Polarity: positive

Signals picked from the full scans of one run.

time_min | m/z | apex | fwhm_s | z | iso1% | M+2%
17.50 | 217.097 | 2.0e1 | 6 | - | - | -
17.50 | 702.804 | 1.8e1 | 4 | - | - | -
17.50 | 571.561 | 1.5e1 | 7 | - | - | -
17.51 | 574.484 | 5.9e1 | 12 | - | - | -
17.51 | 668.571 | 5.4e1 | 10 | - | - | -
17.51 | 560.463 | 5.3e1 | 4 | - | - | -
17.51 | 701.624 | 3.7e1 | 3 | - | - | -
17.51 | 709.619 | 3.3e1 | 7 | - | - | -
17.51 | 518.423 | 2.4e1 | 5 | - | - | -
17.51 | 485.327 | 1.2e1 | 6 | - | - | -
17.52 | 615.508 | 5.1e1 | 4 | - | - | -
17.52 | 273.155 | 4.5e1 | 17 | - | - | -
17.52 | 526.488 | 4.4e1 | 4 | - | - | -
17.52 | 728.627 | 3.9e1 | 5 | - | - | -
17.52 | 689.612 | 3.9e1 | 6 | - | - | -
17.52 | 559.465 | 3.1e1 | 4 | - | - | -
17.52 | 215.121 | 2.9e1 | 9 | - | - | -
17.52 | 506.421 | 2.8e1 | 5 | - | - | -
17.52 | 531.415 | 2.8e1 | 4 | - | - | -
17.52 | 498.867 | 2.8e1 | 3 | - | - | -
17.53 | 702.618 | 6.2e1 | 4 | - | - | -
17.53 | 700.605 | 5.2e1 | 6 | - | - | -
17.53 | 534.456 | 5.0e1 | 6 | - | - | -
17.53 | 600.513 | 4.6e1 | 5 | - | - | -
17.53 | 598.555 | 4.2e1 | 3 | - | - | -
17.53 | 655.530 | 4.1e1 | 4 | - | - | -
17.53 | 421.300 | 2.7e1 | 2 | - | - | -
17.53 | 505.393 | 1.9e1 | 4 | - | - | -
17.53 | 493.423 | 1.8e1 | 5 | - | - | -
17.53 | 722.357 | 1.6e1 | 6 | - | - | -
17.53 | 472.459 | 1.4e1 | 6 | - | - | -
17.54 | 551.488 | 5.9e1 | 8 | - | - | -
17.54 | 629.524 | 4.6e1 | 16 | - | - | -
17.54 | 508.439 | 3.6e1 | 3 | - | - | -
17.54 | 584.552 | 3.5e1 | 8 | - | - | -
17.54 | 639.613 | 3.4e1 | 6 | - | - | -
17.54 | 533.444 | 2.9e1 | 7 | - | - | -
17.55 | 548.469 | 5.8e1 | 20 | - | - | -
17.55 | 675.593 | 5.0e1 | 8 | - | - | -
17.55 | 546.450 | 4.2e1 | 7 | - | - | -
17.55 | 823.478 | 3.7e1 | 10 | - | - | -
17.55 | 482.442 | 2.5e1 | 4 | - | - | -
17.56 | 538.485 | 5.7e1 | 6 | - | - | -
17.56 | 565.498 | 5.1e1 | 4 | - | - | -
17.56 | 659.558 | 5.0e1 | 5 | - | - | -
17.56 | 671.562 | 4.4e1 | 18 | - | - | -
17.56 | 586.489 | 4.4e1 | 6 | - | - | -
17.56 | 601.493 | 4.2e1 | 6 | - | - | -
17.56 | 537.468 | 3.5e1 | 6 | - | - | -
17.56 | 544.444 | 2.5e1 | 6 | - | - | -
17.56 | 197.974 | 2.2e1 | 4 | - | - | -
17.56 | 851.632 | 1.8e1 | 4 | - | - | -
17.56 | 486.481 | 1.4e1 | 7 | - | - | -
17.56 | 714.614 | 4.8e1 | 4 | - | - | -
17.56 | 570.540 | 4.1e1 | 5 | - | - | -
17.56 | 583.547 | 4.0e1 | 4 | - | - | -
17.56 | 229.132 | 4.0e1 | 9 | - | - | -
17.56 | 413.243 | 3.7e1 | 4 | - | - | -
17.56 | 507.418 | 2.2e1 | 3 | - | - | -
17.56 | 651.467 | 2.0e1 | 3 | - | - | -
17.57 | 603.513 | 6.0e1 | 26 | - | - | -
17.57 | 577.492 | 5.6e1 | 6 | - | - | -
17.57 | 556.515 | 4.2e1 | 4 | - | - | -
17.57 | 748.636 | 4.1e1 | 4 | - | - | -
17.57 | 526.496 | 3.7e1 | 5 | 1 | 49 | -
17.57 | 182.189 | 3.6e1 | 15 | - | - | -
17.57 | 683.586 | 3.0e1 | 5 | - | - | -
17.58 | 712.601 | 4.4e1 | 4 | - | - | -
17.58 | 561.477 | 3.9e1 | 6 | - | - | -
17.58 | 685.566 | 3.1e1 | 5 | - | - | -
17.59 | 555.525 | 3.9e1 | 6 | - | - | -
17.59 | 510.462 | 3.8e1 | 6 | - | - | -
17.59 | 509.443 | 2.2e1 | 5 | - | - | -
17.60 | 441.278 | 5.5e1 | 10 | - | - | -
17.60 | 670.561 | 5.2e1 | 12 | - | - | -
17.60 | 698.601 | 4.8e1 | 4 | - | - | -
17.60 | 627.492 | 3.8e1 | 5 | - | - | -
17.60 | 186.148 | 3.4e1 | 6 | - | - | -
17.60 | 585.448 | 3.1e1 | 7 | - | - | -
17.60 | 100.115 | 2.2e1 | 3 | - | - | -
17.61 | 326.863 | 3.4e1 | 8 | - | - | -
17.61 | 1038.593 | 1.7e1 | 3 | - | - | -
17.61 | 651.594 | 5.6e1 | 5 | - | - | -
17.61 | 643.534 | 4.5e1 | 6 | - | - | -
17.61 | 102.131 | 4.3e1 | 10 | - | - | -
17.61 | 711.606 | 3.8e1 | 7 | - | - | -
17.61 | 105.957 | 3.7e1 | 6 | - | - | -
17.61 | 523.474 | 2.7e1 | 4 | - | - | -
17.61 | 515.324 | 2.1e1 | 4 | - | - | -
17.62 | 602.508 | 6.0e1 | 8 | - | - | -
17.62 | 591.509 | 4.9e1 | 5 | - | - | -
17.62 | 825.613 | 4.2e1 | 5 | - | - | -
17.62 | 597.569 | 3.0e1 | 3 | - | - | -
17.63 | 129.989 | 5.1e1 | 13 | - | - | -
17.63 | 766.668 | 3.6e1 | 5 | - | - | -
17.64 | 822.457 | 4.9e1 | 3 | - | - | -
17.64 | 875.630 | 2.5e1 | 5 | - | - | -
17.64 | 598.781 | 1.8e1 | 5 | - | - | -
17.65 | 938.690 | 5.6e1 | 11 | - | - | -
17.65 | 536.483 | 4.5e1 | 4 | - | - | -
